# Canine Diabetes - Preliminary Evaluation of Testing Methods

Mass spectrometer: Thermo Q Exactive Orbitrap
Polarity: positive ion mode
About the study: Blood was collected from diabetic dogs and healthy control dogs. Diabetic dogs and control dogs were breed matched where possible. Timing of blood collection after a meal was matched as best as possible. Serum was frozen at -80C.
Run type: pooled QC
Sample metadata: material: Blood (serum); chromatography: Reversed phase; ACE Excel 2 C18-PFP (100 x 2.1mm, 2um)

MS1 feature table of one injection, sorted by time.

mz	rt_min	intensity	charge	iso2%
158.002	1.00	4.1e5	-	-
108.536	1.01	2.9e5	-	-
203.041	1.01	2.8e5	-	-
84.080	1.01	2.7e5	-	-
70.013	1.01	7.8e5	-	-
130.008	1.01	2.4e5	-	-
150.014	1.01	4.1e5	-	-
212.112	1.01	2.9e5	-	-
309.178	1.01	2.7e5	1	-
139.963	1.01	2.4e5	-	-
182.057	1.02	4.5e5	-	-
130.050	1.02	6.7e5	-	-
158.961	1.02	3.1e5	-	-
229.129	1.02	8.0e5	1	-
120.981	1.02	4.2e5	-	-
100.033	1.02	4.0e5	-	-
162.007	1.02	2.7e5	-	-
128.019	1.03	3.8e5	1	-
146.538	1.03	3.4e5	-	-
261.180	1.03	3.3e5	1	-
354.011	1.03	3.0e5	-	-
189.123	1.04	4.9e5	1	-
188.091	1.04	4.6e5	-	-
146.044	1.04	5.8e5	-	-
173.165	1.04	4.4e5	1	-
116.510	1.04	2.6e5	-	-
143.081	1.06	7.1e5	-	-
229.118	1.06	5.0e5	1	-
145.034	1.06	2.5e5	-	-
134.023	1.06	3.5e5	-	-
143.070	1.06	2.6e5	-	-
148.060	1.06	1.6e6	1	-
193.028	1.06	4.1e5	-	-
226.118	1.07	6.9e5	1	-
117.044	1.07	5.2e5	-	-
106.050	1.07	3.7e5	-	-
114.044	1.07	1.6e6	1	-
179.022	1.07	1.5e6	1	-
98.512	1.07	9.1e5	-	-
178.053	1.07	7.5e5	1	9
197.076	1.07	7.1e5	-	-
105.536	1.07	6.7e5	-	-
105.540	1.07	4.7e5	-	-
108.540	1.07	4.6e5	-	-
139.034	1.07	2.3e5	-	-
176.984	1.07	1.2e6	-	-
237.064	1.07	9.5e5	1	-
198.087	1.07	9.4e5	-	-
107.020	1.07	7.8e5	1	-
125.552	1.07	7.0e5	-	-
113.964	1.07	5.7e5	-	-
220.049	1.07	4.4e5	-	-
134.059	1.07	3.2e5	-	-
223.075	1.07	2.3e5	-	-
126.066	1.08	4.6e5	-	-
177.070	1.08	3.6e5	-	-
87.525	1.08	1.6e6	-	-
99.033	1.08	1.5e6	-	-
96.033	1.08	1.0e6	-	-
167.029	1.08	5.0e5	-	-
246.108	1.08	3.8e5	-	-
230.095	1.08	6.3e5	-	-
175.071	1.08	5.7e5	-	-
202.038	1.09	7.6e5	-	-
246.090	1.09	4.2e5	-	-
278.090	1.09	2.9e5	-	-
160.042	1.09	2.9e5	-	-
292.149	1.09	2.5e5	-	-
99.033	1.09	1.2e6	-	-
249.107	1.09	5.3e5	-	-
131.118	1.09	1.2e6	-	-
162.050	1.09	3.8e5	-	-
87.044	1.10	4.5e5	-	-
448.123	1.10	4.3e5	-	-
73.078	1.10	4.3e5	-	-
121.093	1.10	3.0e5	-	-
463.088	1.10	4.9e5	1	-
113.023	1.10	2.4e5	-	-
189.123	1.10	5.1e5	-	-
146.092	1.10	3.1e5	-	-
235.165	1.11	5.1e5	-	-
174.112	1.11	3.1e5	-	-
231.133	1.11	2.9e5	-	-
81.521	1.12	7.0e5	-	-
109.521	1.12	4.0e5	-	-
204.043	1.13	3.3e5	-	-
217.118	1.13	1.9e6	1	-
298.131	1.13	1.5e6	1	-
94.065	1.13	5.1e5	-	-
130.008	1.13	2.5e5	-	-
70.013	1.13	7.9e5	-	-
132.065	1.14	1.7e6	-	-
131.081	1.14	9.7e5	-	-
159.076	1.14	4.9e5	-	-
128.019	1.14	3.5e5	-	-
158.003	1.14	3.2e5	-	-
150.014	1.14	3.1e5	-	-
120.023	1.14	2.7e5	-	-
129.102	1.14	3.9e5	-	-
226.110	1.14	2.6e5	-	-
198.087	1.15	2.4e5	-	-
97.028	1.16	3.5e5	-	-
104.070	1.16	7.7e5	-	-
79.021	1.16	3.7e5	-	-
176.103	1.16	8.4e5	-	-
173.092	1.17	1.4e6	1	-
193.002	1.17	1.9e6	1	-
187.071	1.17	1.3e6	1	-
94.065	1.17	5.6e5	-	-
246.108	1.17	3.4e5	-	-
188.091	1.17	3.1e5	-	-
128.986	1.18	5.8e5	-	-
100.039	1.18	4.5e5	-	-
104.022	1.18	3.4e5	-	-
117.025	1.18	3.0e5	-	-
150.039	1.18	2.8e5	-	-
131.027	1.18	2.4e5	-	-
296.105	1.18	2.4e5	-	-
142.086	1.18	1.7e6	1	-
187.107	1.18	1.6e6	1	-
76.039	1.18	1.2e6	-	-
140.032	1.18	1.0e6	1	-
115.530	1.18	8.1e5	-	-
146.996	1.18	6.0e5	-	-
165.007	1.18	5.6e5	-	-
219.017	1.18	4.2e5	-	-
237.027	1.18	4.0e5	-	-
265.022	1.18	3.8e5	-	-
119.519	1.18	3.8e5	-	-
219.133	1.18	3.6e5	-	-
146.081	1.18	3.2e5	-	-
88.039	1.18	3.1e5	-	-
201.007	1.18	2.9e5	-	-
293.237	1.18	2.8e5	-	-
177.024	1.18	2.7e5	-	-
124.034	1.18	7.4e5	-	-
292.957	1.18	2.7e5	-	-
112.526	1.19	8.6e5	-	-
155.028	1.19	6.4e5	2	-
110.012	1.19	6.4e5	-	-
74.023	1.19	4.1e5	-	-
128.524	1.19	3.2e5	-	-
247.092	1.19	3.0e5	-	-
190.963	1.19	2.7e5	-	-
170.012	1.19	1.3e6	-	-
236.095	1.19	6.3e5	1	-
178.053	1.19	4.9e5	1	-
190.090	1.19	4.6e5	1	-
206.033	1.19	2.8e5	-	-
153.013	1.20	6.4e5	-	-
152.069	1.20	3.3e5	-	-
163.107	1.20	2.4e5	-	-
91.039	1.20	1.1e6	-	-
233.982	1.20	7.1e5	1	-
98.984	1.20	5.0e5	-	-
225.034	1.20	3.3e5	-	-
110.975	1.20	2.7e5	-	-
194.040	1.20	2.4e5	-	-
188.023	1.20	1.4e6	-	-
212.102	1.20	7.8e5	-	-
133.060	1.20	3.8e5	-	-
134.117	1.20	3.7e5	-	-
85.510	1.20	3.1e5	-	-
244.111	1.20	2.8e5	-	-
174.012	1.20	2.7e5	-	-
205.028	1.21	1.8e6	-	-
191.048	1.21	1.6e6	1	6
94.515	1.21	1.4e6	-	-
152.002	1.21	8.3e5	-	-
262.128	1.21	4.8e5	-	-
132.102	1.21	4.6e5	-	-
251.034	1.21	2.7e5	-	-
199.082	1.21	2.5e5	-	-
106.023	1.21	1.7e6	-	-
176.029	1.21	8.5e5	-	-
219.097	1.21	6.7e5	1	-
99.512	1.21	3.5e5	-	-
207.043	1.21	2.5e5	-	-
135.003	1.22	1.1e6	-	-
175.107	1.22	7.3e5	1	-
216.017	1.22	6.0e5	-	-
126.536	1.22	3.6e5	-	-
98.512	1.22	7.8e5	-	-
85.510	1.22	2.4e5	-	-
162.007	1.23	3.0e5	-	-
124.039	1.23	2.6e5	-	-
157.097	1.23	1.3e6	1	-
175.031	1.24	1.5e6	2	-
166.026	1.25	9.9e5	2	-
105.509	1.25	5.0e5	-	-
117.017	1.26	8.2e5	-	-
318.165	1.26	6.1e5	1	-
84.081	1.26	3.5e5	-	-
95.016	1.26	3.6e5	-	-
152.068	1.26	3.0e5	-	-
291.154	1.27	7.5e5	1	-
116.528	1.27	2.5e5	-	-
259.092	1.27	8.4e5	1	-
337.013	1.27	7.0e5	1	7
211.068	1.27	4.4e5	1	-
